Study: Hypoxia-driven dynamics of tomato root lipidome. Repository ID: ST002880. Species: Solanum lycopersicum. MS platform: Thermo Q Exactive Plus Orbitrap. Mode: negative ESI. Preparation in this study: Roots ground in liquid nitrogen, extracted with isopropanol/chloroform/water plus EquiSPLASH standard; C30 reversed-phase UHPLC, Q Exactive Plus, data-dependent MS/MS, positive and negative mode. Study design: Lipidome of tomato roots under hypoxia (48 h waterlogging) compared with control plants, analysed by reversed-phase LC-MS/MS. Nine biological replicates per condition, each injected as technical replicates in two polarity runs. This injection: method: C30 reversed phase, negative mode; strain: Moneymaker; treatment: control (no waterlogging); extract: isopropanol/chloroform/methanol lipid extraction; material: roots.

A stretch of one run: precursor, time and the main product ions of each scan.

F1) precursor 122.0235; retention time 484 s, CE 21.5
60.988 : 5, 94.028 : 34, 95.012 : 5, 122.023 : 100

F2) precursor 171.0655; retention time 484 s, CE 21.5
99.080 : 8, 109.065 : 14, 113.925 : 9, 127.075 : 100, 127.112 : 7, 171.065 : 37

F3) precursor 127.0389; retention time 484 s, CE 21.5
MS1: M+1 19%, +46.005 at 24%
66.022 : 4, 68.961 : 22, 68.965 : 100, 82.988 : 5, 83.049 : 12, 127.039 : 9

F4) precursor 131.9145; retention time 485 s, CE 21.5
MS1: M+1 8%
99.924 : 8, 100.932 : 6, 115.919 : 100

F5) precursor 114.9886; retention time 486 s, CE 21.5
68.100 : 1, 68.994 : 13, 71.048 : 1, 97.930 : 10, 99.924 : 100, 114.988 : 1

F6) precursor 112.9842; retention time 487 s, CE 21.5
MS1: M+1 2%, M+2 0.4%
68.994 : 100, 112.984 : 10

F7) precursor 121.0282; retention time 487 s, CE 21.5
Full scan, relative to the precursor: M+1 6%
94.028 : 7, 121.028 : 100

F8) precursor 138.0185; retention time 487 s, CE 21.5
108.020 : 8, 111.008 : 5, 138.018 : 100

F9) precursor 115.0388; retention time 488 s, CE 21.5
68.994 : 12, 71.048 : 1, 97.930 : 11, 98.053 : 1, 99.924 : 100

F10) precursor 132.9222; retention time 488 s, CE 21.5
100.932 : 9, 115.919 : 100, 116.920 : 5, 116.927 : 1, 132.922 : 18

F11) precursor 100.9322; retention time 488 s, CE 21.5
99.924 : 29, 100.901 : 1, 100.925 : 30, 100.932 : 100, 100.967 : 1

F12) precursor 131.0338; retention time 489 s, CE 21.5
85.064 : 14, 87.044 : 38, 99.924 : 48, 113.925 : 100, 131.034 : 16

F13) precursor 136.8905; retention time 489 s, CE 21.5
69.992 : 11, 69.996 : 10, 93.033 : 16, 136.891 : 100

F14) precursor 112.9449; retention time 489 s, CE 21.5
59.049 : 1, 68.994 : 100

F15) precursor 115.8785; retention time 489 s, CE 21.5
71.015 : 7, 99.924 : 100

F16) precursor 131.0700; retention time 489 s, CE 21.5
85.064 : 13, 87.044 : 30, 99.924 : 46, 113.925 : 100, 131.070 : 24

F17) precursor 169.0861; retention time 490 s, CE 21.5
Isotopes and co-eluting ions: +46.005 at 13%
71.049 : 9, 95.930 : 4, 97.065 : 7, 125.060 : 8, 125.096 : 100, 126.099 : 5,
169.086 : 43

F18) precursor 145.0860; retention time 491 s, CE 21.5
50.063 : 1, 69.076 : 26, 83.049 : 2, 99.924 : 8, 100.932 : 72, 101.059 : 3,
101.932 : 9, 115.919 : 100, 116.919 : 12, 116.927 : 6

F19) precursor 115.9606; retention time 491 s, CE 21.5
69.598 : 8, 99.924 : 100, 115.960 : 6

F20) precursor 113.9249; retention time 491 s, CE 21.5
55.972 : 1, 68.994 : 28, 69.998 : 25, 97.930 : 13, 113.925 : 100

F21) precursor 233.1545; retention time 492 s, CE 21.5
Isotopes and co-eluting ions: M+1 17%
70.908 : 3, 83.049 : 1, 98.135 : 1, 159.065 : 1, 163.897 : 1, 178.834 : 1,
188.942 : 1, 233.154 : 100

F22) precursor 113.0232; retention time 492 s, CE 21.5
68.994 : 100

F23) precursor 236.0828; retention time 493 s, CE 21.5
64.038 : 12, 82.971 : 11, 91.930 : 21, 103.919 : 35, 112.984 : 15, 133.977 : 21,
145.929 : 21, 151.940 : 13, 174.009 : 19, 176.024 : 84, 178.040 : 100, 203.822 : 13,
204.941 : 15, 236.085 : 25

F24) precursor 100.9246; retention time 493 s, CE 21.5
99.924 : 33, 100.902 : 1, 100.925 : 34, 100.932 : 100, 100.959 : 1, 100.966 : 1

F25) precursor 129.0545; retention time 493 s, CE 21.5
84.937 : 22, 84.984 : 26, 85.028 : 100, 99.924 : 89, 101.023 : 45, 111.122 : 20,
113.905 : 21, 129.054 : 35

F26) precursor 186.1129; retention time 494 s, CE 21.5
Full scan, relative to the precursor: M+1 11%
82.085 : 2, 92.093 : 3, 125.096 : 63, 139.888 : 5, 141.904 : 4, 142.897 : 11,
158.892 : 18, 169.086 : 3, 186.113 : 100

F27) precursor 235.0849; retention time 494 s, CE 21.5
88.922 : 22, 90.932 : 44, 102.932 : 25, 103.919 : 25, 106.927 : 31, 113.078 : 21,
128.985 : 20, 145.016 : 100, 146.959 : 73, 157.912 : 20, 178.834 : 21

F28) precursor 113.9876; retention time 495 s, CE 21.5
56.082 : 3, 66.934 : 3, 68.994 : 100, 69.998 : 89, 97.930 : 40, 113.988 : 21

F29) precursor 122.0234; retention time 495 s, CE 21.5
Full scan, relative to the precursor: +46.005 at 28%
60.075 : 5, 67.002 : 5, 80.930 : 6, 94.028 : 36, 122.024 : 100

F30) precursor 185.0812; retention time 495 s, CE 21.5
68.996 : 100, 70.951 : 3, 97.914 : 4, 99.925 : 4, 102.938 : 4, 123.080 : 4,
125.096 : 10, 138.890 : 4, 140.867 : 4, 140.899 : 33, 141.091 : 49, 156.894 : 48,
185.081 : 35

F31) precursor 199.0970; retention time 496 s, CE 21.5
96.889 : 16, 96.925 : 17, 97.930 : 18, 99.925 : 21, 110.942 : 33, 154.895 : 16,
155.107 : 70, 155.892 : 17, 156.894 : 51, 166.890 : 21, 182.860 : 20, 186.933 : 16,
192.935 : 16, 199.097 : 100

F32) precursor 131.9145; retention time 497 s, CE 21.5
70.996 : 4, 99.924 : 8, 100.932 : 6, 115.919 : 100

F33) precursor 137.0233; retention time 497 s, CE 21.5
63.033 : 11, 68.938 : 10, 93.033 : 80, 133.981 : 15, 137.023 : 100

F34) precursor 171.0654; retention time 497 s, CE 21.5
53.008 : 8, 59.012 : 9, 109.064 : 8, 111.080 : 12, 113.925 : 9, 127.075 : 100,
171.065 : 44

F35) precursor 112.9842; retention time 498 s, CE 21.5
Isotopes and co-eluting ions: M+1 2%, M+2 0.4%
59.049 : 1, 68.994 : 100, 71.029 : 1, 112.984 : 10

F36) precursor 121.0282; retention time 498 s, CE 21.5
54.035 : 2, 94.029 : 5, 121.028 : 100

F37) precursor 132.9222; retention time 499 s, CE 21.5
100.932 : 9, 115.919 : 100, 116.919 : 5, 132.922 : 21

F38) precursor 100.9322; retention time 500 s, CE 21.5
99.924 : 29, 100.925 : 32, 100.932 : 100, 100.966 : 1

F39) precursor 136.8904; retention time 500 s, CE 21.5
80.891 : 2, 81.028 : 2, 91.056 : 2, 93.033 : 12, 102.997 : 2, 136.891 : 100

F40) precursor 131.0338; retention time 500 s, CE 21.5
61.985 : 5, 70.905 : 5, 85.064 : 10, 87.044 : 30, 99.924 : 41, 113.925 : 100,
131.034 : 12

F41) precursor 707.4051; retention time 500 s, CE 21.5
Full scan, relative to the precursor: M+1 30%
131.921 : 1, 146.149 : 1, 461.224 : 2, 507.226 : 3, 552.767 : 1, 647.950 : 1,
707.404 : 100

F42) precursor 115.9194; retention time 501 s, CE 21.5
99.924 : 12, 115.919 : 100

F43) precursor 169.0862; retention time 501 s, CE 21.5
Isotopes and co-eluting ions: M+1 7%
71.012 : 4, 71.049 : 6, 97.064 : 5, 123.080 : 4, 125.059 : 5, 125.096 : 100,
147.191 : 3, 169.086 : 32

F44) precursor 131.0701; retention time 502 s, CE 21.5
65.054 : 4, 74.894 : 4, 85.064 : 14, 87.044 : 23, 99.924 : 41, 113.925 : 100,
115.995 : 4, 131.070 : 20

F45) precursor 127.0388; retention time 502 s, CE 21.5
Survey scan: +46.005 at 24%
83.049 : 100, 127.039 : 82

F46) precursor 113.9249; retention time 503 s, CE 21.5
51.041 : 1, 59.049 : 1, 68.994 : 30, 69.998 : 30, 71.064 : 5, 97.930 : 10,
113.925 : 100

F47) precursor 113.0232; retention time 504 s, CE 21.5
59.049 : 1, 68.994 : 100, 69.598 : 2

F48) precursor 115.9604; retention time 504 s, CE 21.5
70.853 : 11, 99.924 : 100, 115.958 : 6

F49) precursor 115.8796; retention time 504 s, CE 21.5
99.924 : 100, 115.882 : 6

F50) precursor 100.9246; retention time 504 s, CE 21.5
83.929 : 2, 100.925 : 100

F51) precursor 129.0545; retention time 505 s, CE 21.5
84.983 : 27, 85.028 : 74, 99.924 : 100, 101.023 : 30, 129.054 : 32
